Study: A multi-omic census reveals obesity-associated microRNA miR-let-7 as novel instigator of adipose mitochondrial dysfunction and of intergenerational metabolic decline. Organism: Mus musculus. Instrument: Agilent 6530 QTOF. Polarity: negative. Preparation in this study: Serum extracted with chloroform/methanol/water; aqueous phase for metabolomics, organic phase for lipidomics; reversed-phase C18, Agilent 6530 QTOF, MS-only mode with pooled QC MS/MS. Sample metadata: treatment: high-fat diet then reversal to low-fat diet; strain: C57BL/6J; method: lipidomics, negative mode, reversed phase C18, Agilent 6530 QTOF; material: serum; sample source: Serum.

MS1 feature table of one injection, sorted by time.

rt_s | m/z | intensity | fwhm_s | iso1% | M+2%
289 | 449.150 | 3.5e3 | 8 | - | -
289 | 174.002 | 3.5e3 | 8 | - | -
289 | 325.183 | 3.3e3 | 6 | - | -
289 | 501.375 | 3.2e3 | 6 | - | -
289 | 363.250 | 2.8e3 | 37 | - | -
289 | 217.121 | 2.8e3 | 23 | - | -
289 | 503.371 | 2.8e3 | 7 | - | -
289 | 300.009 | 2.7e3 | 12 | - | -
289 | 359.187 | 2.7e3 | 7 | - | -
289 | 373.010 | 2.6e3 | 9 | - | -
289 | 335.034 | 2.5e3 | 10 | - | -
289 | 113.989 | 2.3e3 | 13 | - | -
289 | 551.030 | 2.3e3 | 7 | - | -
289 | 856.559 | 2.2e3 | 4 | - | -
289 | 378.096 | 2.1e3 | 4 | - | -
289 | 502.377 | 1.9e3 | 6 | - | -
289 | 365.264 | 1.9e3 | 17 | - | -
289 | 627.017 | 1.9e3 | 9 | - | -
289 | 377.097 | 1.8e3 | 6 | - | -
289 | 339.199 | 1.8e3 | 6 | - | -
289 | 376.174 | 1.7e3 | 9 | - | -
289 | 242.065 | 1.6e3 | 5 | - | -
289 | 203.028 | 1.5e3 | 7 | - | -
289 | 210.039 | 1.5e3 | 9 | - | -
289 | 134.046 | 1.4e3 | 19 | - | -
289 | 765.536 | 1.4e3 | 8 | - | -
289 | 431.168 | 1.4e3 | 6 | - | -
289 | 485.281 | 1.3e3 | 8 | - | -
289 | 261.062 | 1.3e3 | 6 | - | -
289 | 329.015 | 1.3e3 | 4 | - | -
289 | 391.183 | 1.1e3 | 4 | - | -
289 | 221.076 | 1.1e3 | 6 | - | -
289 | 855.537 | 3.1e3 | 5 | - | -
289 | 787.592 | 2.9e3 | 6 | - | -
289 | 763.586 | 2.9e3 | 5 | - | -
289 | 297.083 | 2.8e3 | 8 | - | -
289 | 538.998 | 2.8e3 | 7 | - | -
289 | 101.020 | 2.5e3 | 8 | - | -
289 | 225.008 | 2.5e3 | 5 | - | -
289 | 441.252 | 2.4e3 | 7 | - | -
289 | 483.137 | 2.3e3 | 5 | - | -
289 | 161.046 | 2.2e3 | 9 | - | -
289 | 401.237 | 2.1e3 | 3 | - | -
289 | 198.029 | 2.0e3 | 9 | - | -
289 | 186.039 | 1.9e3 | 8 | - | -
289 | 118.970 | 1.9e3 | 7 | - | -
289 | 359.004 | 1.7e3 | 8 | - | -
289 | 875.561 | 1.6e3 | 25 | - | -
289 | 403.121 | 1.6e3 | 8 | - | -
289 | 621.001 | 1.6e3 | 7 | - | -
289 | 198.074 | 1.5e3 | 8 | - | -
289 | 173.042 | 1.4e3 | 7 | - | -
289 | 104.032 | 1.4e3 | 7 | - | -
289 | 221.004 | 1.4e3 | 7 | - | -
289 | 425.259 | 1.3e3 | 5 | - | -
289 | 449.002 | 1.3e3 | 7 | - | -
289 | 100.039 | 1.2e3 | 9 | - | -
289 | 200.055 | 1.2e3 | 6 | - | -
289 | 307.204 | 1.2e3 | 7 | - | -
289 | 280.982 | 1.1e3 | 2 | - | -
289 | 129.053 | 1.1e3 | 7 | - | -
290 | 482.150 | 3.4e3 | 7 | - | -
290 | 430.156 | 3.1e3 | 12 | - | -
290 | 456.994 | 2.8e3 | 9 | - | -
290 | 150.999 | 2.7e3 | 19 | - | -
290 | 176.055 | 2.7e3 | 8 | - | -
290 | 160.060 | 2.6e3 | 8 | - | -
290 | 135.030 | 2.4e3 | 9 | - | -
290 | 139.006 | 2.2e3 | 7 | - | -
290 | 209.004 | 2.2e3 | 9 | - | -
290 | 764.548 | 2.1e3 | 2 | - | -
290 | 365.031 | 2.0e3 | 10 | - | -
290 | 101.933 | 1.9e3 | 8 | - | -
290 | 297.150 | 1.8e3 | 8 | - | -
290 | 212.098 | 1.7e3 | 21 | - | -
290 | 421.220 | 1.5e3 | 8 | - | -
290 | 185.041 | 1.5e3 | 3 | - | -
290 | 269.130 | 1.5e3 | 9 | - | -
290 | 533.378 | 1.4e3 | 4 | - | -
290 | 173.078 | 1.2e3 | 7 | - | -
290 | 464.136 | 1.2e3 | 6 | - | -
290 | 581.445 | 1.2e3 | 14 | - | -
290 | 110.976 | 1.2e3 | 6 | - | -
290 | 379.125 | 1.1e3 | 5 | - | -
290 | 573.390 | 1.1e3 | 5 | - | -
290 | 421.155 | 3.3e3 | 9 | - | -
290 | 557.455 | 3.2e3 | 22 | 47 | -
290 | 387.217 | 2.8e3 | 7 | - | -
290 | 373.202 | 2.6e3 | 9 | - | -
290 | 276.991 | 2.4e3 | 6 | - | -
290 | 325.309 | 1.9e3 | 17 | - | -
290 | 361.133 | 1.7e3 | 7 | - | -
290 | 169.014 | 1.5e3 | 10 | - | -
290 | 821.537 | 1.5e3 | 3 | 56 | -
290 | 545.411 | 1.4e3 | 7 | - | -
290 | 417.035 | 1.3e3 | 8 | - | -
290 | 467.304 | 1.2e3 | 11 | - | -
290 | 455.012 | 1.2e3 | 7 | - | -
290 | 180.973 | 1.1e3 | 9 | - | -
290 | 271.099 | 1.1e3 | 11 | - | -
291 | 401.230 | 1.9e3 | 7 | - | -
291 | 105.017 | 1.9e3 | 7 | - | -
291 | 280.102 | 1.6e3 | 9 | - | -
291 | 363.141 | 1.4e3 | 11 | - | -
291 | 784.517 | 1.4e3 | 2 | - | -
291 | 337.306 | 1.1e3 | 9 | - | -
291 | 363.324 | 1.9e3 | 7 | - | -
291 | 794.517 | 1.7e3 | 4 | - | -
291 | 220.082 | 1.5e3 | 12 | - | -
291 | 793.546 | 1.4e3 | 3 | - | -
292 | 797.537 | 3.0e3 | 6 | 56 | 32
292 | 795.532 | 2.6e3 | 5 | - | -
292 | 850.563 | 1.8e3 | 11 | - | -
292 | 1002.567 | 1.5e3 | 14 | - | -
292 | 391.175 | 1.4e3 | 4 | - | -
292 | 475.210 | 2.2e3 | 26 | - | -
292 | 766.529 | 1.9e3 | 15 | - | -
292 | 672.525 | 1.6e3 | 3 | 57 | -
292 | 253.140 | 1.6e3 | 9 | - | -
293 | 921.567 | 2.8e3 | 12 | - | -
293 | 511.351 | 1.3e3 | 12 | - | -
293 | 363.320 | 1.1e3 | 3 | - | -
294 | 1036.569 | 1.7e3 | 7 | 51 | -
295 | 818.513 | 2.6e3 | 3 | - | -
295 | 352.212 | 2.0e3 | 24 | - | -
295 | 844.547 | 1.6e3 | 5 | - | -
295 | 292.031 | 1.3e3 | 11 | - | -
295 | 826.559 | 2.6e3 | 9 | 59 | -
295 | 269.242 | 1.9e3 | 4 | - | -
295 | 1030.551 | 1.2e3 | 3 | - | -
296 | 954.565 | 3.1e3 | 9 | 66 | 30
296 | 774.548 | 1.2e3 | 2 | - | -
296 | 775.578 | 1.2e3 | 4 | - | -
296 | 138.020 | 1.2e3 | 38 | - | -
296 | 998.563 | 1.1e3 | 8 | 67 | -
296 | 701.561 | 1.1e3 | 6 | - | -
297 | 154.999 | 2.1e3 | 5 | - | -
297 | 439.377 | 2.0e3 | 15 | - | -
297 | 575.431 | 1.9e3 | 8 | - | -
297 | 717.560 | 1.7e3 | 7 | - | -
297 | 734.533 | 3.3e3 | 9 | 47 | -
297 | 1004.579 | 2.4e3 | 10 | 63 | 35
297 | 948.562 | 1.6e3 | 5 | - | -
297 | 288.013 | 1.4e3 | 3 | - | -
297 | 351.325 | 1.2e3 | 4 | - | -
297 | 844.559 | 1.1e3 | 5 | - | -
298 | 780.559 | 1.5e3 | 8 | - | -
298 | 995.581 | 1.3e3 | 8 | - | -
298 | 641.513 | 1.2e3 | 6 | - | -
298 | 224.025 | 3.4e3 | 20 | - | -
298 | 813.554 | 3.0e3 | 9 | - | -
298 | 311.295 | 1.4e3 | 15 | - | -
299 | 219.003 | 1.1e3 | 4 | - | -
299 | 972.573 | 1.1e3 | 7 | - | -
299 | 269.090 | 2.3e3 | 19 | - | -
299 | 1022.565 | 1.2e3 | 8 | 73 | -
300 | 1028.581 | 2.7e3 | 7 | 63 | 46
300 | 994.575 | 2.1e3 | 7 | - | -
300 | 895.570 | 1.6e3 | 9 | - | -
301 | 971.580 | 2.0e3 | 8 | 39 | -
301 | 253.032 | 1.9e3 | 7 | - | -
301 | 285.181 | 1.8e3 | 16 | - | -
301 | 1052.578 | 1.4e3 | 8 | 56 | 40
301 | 1110.582 | 1.3e3 | 6 | 56 | -
301 | 579.404 | 1.3e3 | 5 | - | -
301 | 702.543 | 1.2e3 | 8 | - | -
302 | 570.507 | 2.7e3 | 6 | - | -
302 | 121.030 | 1.8e3 | 18 | - | -
302 | 421.155 | 1.3e3 | 10 | - | -
303 | 283.034 | 2.3e3 | 8 | - | -
303 | 159.976 | 1.2e3 | 15 | - | -
303 | 157.082 | 1.2e3 | 6 | - | -
303 | 352.216 | 1.8e3 | 8 | - | -
303 | 571.509 | 1.1e3 | 8 | - | -
304 | 269.246 | 2.2e3 | 48 | - | -
304 | 577.447 | 1.9e3 | 8 | - | -
304 | 1138.571 | 1.7e3 | 4 | 62 | -
304 | 538.482 | 1.3e3 | 10 | - | -
304 | 221.006 | 1.2e3 | 8 | - | -
304 | 1144.586 | 1.1e3 | 4 | 62 | -
304 | 431.180 | 1.1e3 | 6 | - | -
304 | 1062.585 | 2.5e3 | 4 | 60 | 29
304 | 225.004 | 2.4e3 | 2 | - | -
304 | 852.572 | 2.3e3 | 8 | 46 | -
304 | 101.020 | 1.1e3 | 5 | - | -
305 | 341.110 | 2.8e3 | 4 | - | -
305 | 1056.566 | 1.9e3 | 6 | 60 | -
305 | 283.029 | 1.9e3 | 7 | - | -
305 | 579.415 | 1.1e3 | 6 | - | -
305 | 155.001 | 3.3e3 | 37 | - | -
305 | 761.586 | 1.7e3 | 8 | - | -
305 | 212.095 | 1.6e3 | 20 | - | -
306 | 689.493 | 1.9e3 | 6 | - | -
306 | 568.491 | 1.8e3 | 6 | 45 | -
306 | 712.492 | 1.7e3 | 7 | 57 | -
306 | 353.208 | 1.7e3 | 22 | - | -
306 | 195.083 | 1.6e3 | 17 | - | -
306 | 297.085 | 2.2e3 | 10 | - | -
306 | 171.132 | 1.9e3 | 29 | - | -
306 | 718.482 | 1.9e3 | 6 | 62 | -
306 | 694.482 | 1.9e3 | 4 | 44 | -
307 | 1656.140 | 1.9e3 | 6 | 99 | 58
307 | 203.029 | 1.8e3 | 28 | - | -
307 | 221.014 | 1.5e3 | 5 | - | -
307 | 160.061 | 1.2e3 | 28 | - | -
307 | 671.468 | 1.3e3 | 5 | - | -
307 | 311.167 | 1.2e3 | 13 | - | -
307 | 309.177 | 2.0e3 | 5 | - | -
307 | 236.971 | 1.9e3 | 14 | - | -
307 | 720.494 | 1.5e3 | 5 | 73 | -
307 | 113.072 | 1.4e3 | 5 | - | -
307 | 862.584 | 1.4e3 | 7 | - | -
307 | 777.548 | 1.1e3 | 7 | - | -
308 | 761.495 | 2.6e3 | 6 | - | -
308 | 830.571 | 1.5e3 | 7 | 62 | 97
308 | 1480.890 | 1.5e3 | 9 | 97 | -
308 | 128.033 | 1.2e3 | 33 | - | -
309 | 877.598 | 2.5e3 | 8 | 50 | 35
309 | 219.007 | 1.6e3 | 4 | - | -
309 | 156.027 | 1.5e3 | 21 | - | -
309 | 616.494 | 1.3e3 | 7 | - | -
309 | 821.572 | 1.1e3 | 12 | - | -
310 | 778.540 | 2.1e3 | 9 | 39 | -
310 | 292.053 | 1.6e3 | 4 | - | -
310 | 104.033 | 1.1e3 | 16 | - | -
310 | 850.561 | 2.8e3 | 9 | - | -
310 | 135.029 | 1.8e3 | 18 | - | -
311 | 919.554 | 2.1e3 | 7 | - | -
311 | 292.034 | 2.1e3 | 10 | - | -
311 | 845.564 | 1.1e3 | 7 | - | -
312 | 232.976 | 1.1e3 | 19 | - | -
312 | 851.563 | 1.8e3 | 6 | - | -
312 | 1670.138 | 1.5e3 | 5 | 123 | 74
312 | 869.577 | 1.2e3 | 7 | - | -
313 | 750.507 | 1.3e3 | 6 | - | -
313 | 848.577 | 1.1e3 | 3 | - | -
313 | 774.514 | 1.4e3 | 6 | - | -
314 | 744.514 | 1.5e3 | 7 | - | -
314 | 421.327 | 2.4e3 | 7 | 27 | -
314 | 1022.565 | 1.3e3 | 10 | - | -
315 | 186.039 | 1.6e3 | 38 | - | -
315 | 309.180 | 1.4e3 | 5 | - | -
316 | 998.565 | 2.0e3 | 9 | 57 | -
316 | 217.122 | 1.9e3 | 5 | - | -
316 | 1028.581 | 1.2e3 | 8 | 83 | -
316 | 202.031 | 1.2e3 | 11 | - | -
316 | 1004.580 | 2.6e3 | 8 | 54 | -
316 | 1625.150 | 2.4e3 | 12 | - | -
317 | 113.071 | 1.6e3 | 3 | - | -
317 | 143.993 | 1.2e3 | 5 | - | -
317 | 896.565 | 2.1e3 | 3 | - | -
317 | 121.029 | 1.4e3 | 4 | - | -
318 | 594.508 | 2.3e3 | 6 | - | -
318 | 902.601 | 1.3e3 | 7 | - | -
318 | 725.555 | 1.1e3 | 6 | - | -
318 | 1006.600 | 2.7e3 | 5 | - | -
318 | 447.343 | 2.5e3 | 6 | 32 | -
319 | 872.592 | 2.3e3 | 15 | 58 | -
319 | 292.032 | 2.0e3 | 5 | - | -
319 | 714.796 | 1.2e3 | 6 | - | -
320 | 776.545 | 1.3e3 | 10 | - | -
320 | 297.081 | 1.2e3 | 3 | - | -
320 | 186.109 | 1.1e3 | 6 | - | -
320 | 559.467 | 1.1e3 | 15 | - | -
321 | 217.159 | 1.2e3 | 3 | - | -
321 | 1674.165 | 1.1e3 | 6 | - | -
321 | 563.433 | 1.1e3 | 6 | - | -
322 | 742.564 | 1.8e3 | 4 | - | -
322 | 1650.166 | 1.6e3 | 9 | 92 | 60
322 | 225.007 | 1.3e3 | 9 | - | -
322 | 732.497 | 3.4e3 | 7 | - | -
322 | 217.122 | 1.9e3 | 4 | - | -
322 | 844.822 | 1.9e3 | 6 | - | -
323 | 554.512 | 2.7e3 | 7 | 38 | -
323 | 657.543 | 2.7e3 | 8 | 54 | -
323 | 896.573 | 2.4e3 | 19 | 59 | -
323 | 1030.597 | 2.2e3 | 9 | 53 | 34
323 | 720.497 | 2.0e3 | 9 | 51 | -
323 | 1002.498 | 1.4e3 | 4 | - | -
323 | 340.124 | 1.1e3 | 15 | - | -
323 | 875.561 | 1.7e3 | 6 | 77 | -
323 | 1546.082 | 1.6e3 | 7 | 80 | -
323 | 219.004 | 1.5e3 | 26 | - | -
323 | 1024.580 | 1.4e3 | 8 | 53 | -
323 | 507.358 | 1.2e3 | 10 | - | -
324 | 920.566 | 1.6e3 | 8 | - | -
324 | 309.177 | 1.5e3 | 15 | - | -
324 | 733.500 | 1.8e3 | 7 | - | -
324 | 292.032 | 1.5e3 | 4 | - | -
325 | 1626.165 | 1.8e3 | 18 | 86 | -
325 | 708.498 | 1.1e3 | 16 | - | -
325 | 463.011 | 3.1e3 | 13 | - | -
325 | 374.991 | 2.0e3 | 64 | - | -
325 | 769.556 | 1.9e3 | 17 | - | -
325 | 927.565 | 1.4e3 | 8 | - | -
325 | 269.241 | 1.3e3 | 4 | - | -
326 | 1000.580 | 1.9e3 | 13 | 65 | -
326 | 1088.601 | 1.6e3 | 6 | 55 | -
326 | 223.141 | 1.4e3 | 3 | - | -
326 | 1082.585 | 1.4e3 | 9 | 55 | -
326 | 1008.576 | 1.3e3 | 3 | - | -
326 | 579.395 | 1.3e3 | 18 | - | -
326 | 288.013 | 1.3e3 | 6 | - | -
326 | 269.088 | 1.8e3 | 8 | - | -
326 | 113.071 | 1.8e3 | 8 | - | -
326 | 225.005 | 1.5e3 | 9 | - | -
326 | 253.029 | 1.5e3 | 10 | - | -
326 | 284.265 | 1.4e3 | 13 | - | -
327 | 306.026 | 1.7e3 | 8 | - | -
327 | 150.998 | 1.5e3 | 14 | - | -
327 | 309.182 | 1.4e3 | 5 | - | -
327 | 469.027 | 1.4e3 | 5 | - | -
327 | 912.592 | 1.4e3 | 9 | - | -
327 | 475.210 | 1.3e3 | 19 | - | -
327 | 340.125 | 1.3e3 | 10 | - | -
327 | 341.114 | 1.2e3 | 13 | - | -
327 | 254.218 | 1.1e3 | 11 | - | -
328 | 734.513 | 2.1e3 | 7 | 59 | -
328 | 291.007 | 1.4e3 | 8 | - | -
328 | 353.207 | 1.3e3 | 9 | - | -
328 | 770.518 | 2.3e3 | 6 | 50 | -
329 | 1602.168 | 2.1e3 | 5 | 97 | 49
329 | 722.509 | 1.3e3 | 13 | - | -
329 | 815.626 | 1.2e3 | 5 | - | -
329 | 800.580 | 1.6e3 | 8 | 60 | -
329 | 212.098 | 1.4e3 | 46 | - | -
330 | 903.602 | 1.7e3 | 14 | - | -
330 | 916.593 | 1.5e3 | 18 | - | -
330 | 823.537 | 2.8e3 | 10 | - | -
330 | 195.082 | 1.2e3 | 12 | - | -
331 | 796.547 | 1.8e3 | 12 | - | -
331 | 1660.170 | 1.8e3 | 9 | - | -
332 | 746.531 | 2.8e3 | 8 | - | -
332 | 802.591 | 2.2e3 | 10 | - | -
333 | 795.554 | 2.2e3 | 12 | - | -
333 | 1524.099 | 1.5e3 | 6 | 102 | 55
333 | 758.511 | 1.1e3 | 3 | - | -
333 | 977.584 | 2.0e3 | 12 | 46 | -
333 | 292.034 | 1.8e3 | 5 | - | -
333 | 803.597 | 1.4e3 | 9 | - | -
334 | 1661.175 | 1.7e3 | 10 | 67 | -
334 | 579.391 | 1.1e3 | 2 | - | -
334 | 171.133 | 1.7e3 | 5 | - | -
334 | 928.534 | 1.2e3 | 6 | 64 | -
335 | 354.343 | 1.2e3 | 20 | - | -
336 | 202.033 | 1.2e3 | 6 | - | -
336 | 210.038 | 1.1e3 | 21 | - | -
336 | 841.607 | 2.9e3 | 9 | - | -
336 | 217.122 | 2.0e3 | 11 | - | -
336 | 309.175 | 1.6e3 | 6 | - | -
336 | 876.553 | 1.5e3 | 4 | 43 | -
336 | 221.010 | 1.2e3 | 7 | - | -
337 | 727.588 | 1.7e3 | 7 | - | -
337 | 113.071 | 1.6e3 | 8 | - | -
337 | 101.020 | 1.1e3 | 6 | - | -
337 | 1058.584 | 2.1e3 | 14 | - | -
338 | 1140.588 | 1.2e3 | 8 | 63 | -
338 | 726.586 | 3.0e3 | 7 | - | -
338 | 786.609 | 2.5e3 | 7 | 61 | -
338 | 453.392 | 2.2e3 | 16 | 38 | -
338 | 352.213 | 1.7e3 | 34 | - | -
338 | 857.607 | 1.5e3 | 13 | - | -
338 | 195.087 | 1.3e3 | 5 | - | -
338 | 113.988 | 1.3e3 | 24 | - | -
338 | 284.266 | 1.3e3 | 11 | - | -
339 | 224.024 | 2.9e3 | 10 | - | -
339 | 1064.602 | 2.1e3 | 9 | 73 | -
339 | 203.029 | 1.7e3 | 12 | - | -
339 | 575.431 | 1.3e3 | 6 | 43 | -
339 | 1059.587 | 1.3e3 | 11 | - | -
339 | 644.528 | 2.1e3 | 7 | 55 | -
339 | 212.095 | 1.2e3 | 4 | - | -
340 | 856.602 | 2.3e3 | 16 | - | -
340 | 150.998 | 1.6e3 | 14 | - | -
340 | 309.181 | 1.5e3 | 5 | - | -
340 | 880.600 | 1.3e3 | 16 | - | -
340 | 469.027 | 2.5e3 | 7 | - | -
340 | 101.001 | 2.0e3 | 14 | - | -
340 | 269.245 | 1.8e3 | 15 | - | -
340 | 340.123 | 1.7e3 | 7 | - | -
340 | 151.000 | 1.6e3 | 7 | - | -
340 | 563.465 | 1.5e3 | 7 | - | -
340 | 579.399 | 1.5e3 | 6 | - | -
340 | 871.594 | 1.1e3 | 2 | - | -
341 | 373.007 | 1.4e3 | 8 | - | -
341 | 422.129 | 1.4e3 | 10 | - | -
341 | 143.991 | 3.3e3 | 12 | - | -
341 | 291.006 | 2.4e3 | 9 | - | -
341 | 306.025 | 2.2e3 | 12 | - | -
341 | 341.109 | 1.8e3 | 7 | - | -
341 | 269.088 | 1.7e3 | 8 | - | -
341 | 545.014 | 1.5e3 | 9 | - | -
341 | 319.228 | 1.3e3 | 29 | - | -
342 | 780.518 | 2.5e3 | 7 | 65 | -
342 | 992.524 | 2.0e3 | 5 | 54 | -
342 | 309.175 | 1.7e3 | 4 | - | -
342 | 294.179 | 1.7e3 | 54 | - | -
342 | 209.002 | 1.5e3 | 5 | - | -
342 | 353.207 | 1.4e3 | 5 | - | -
342 | 1482.905 | 3.2e3 | 6 | 88 | 42
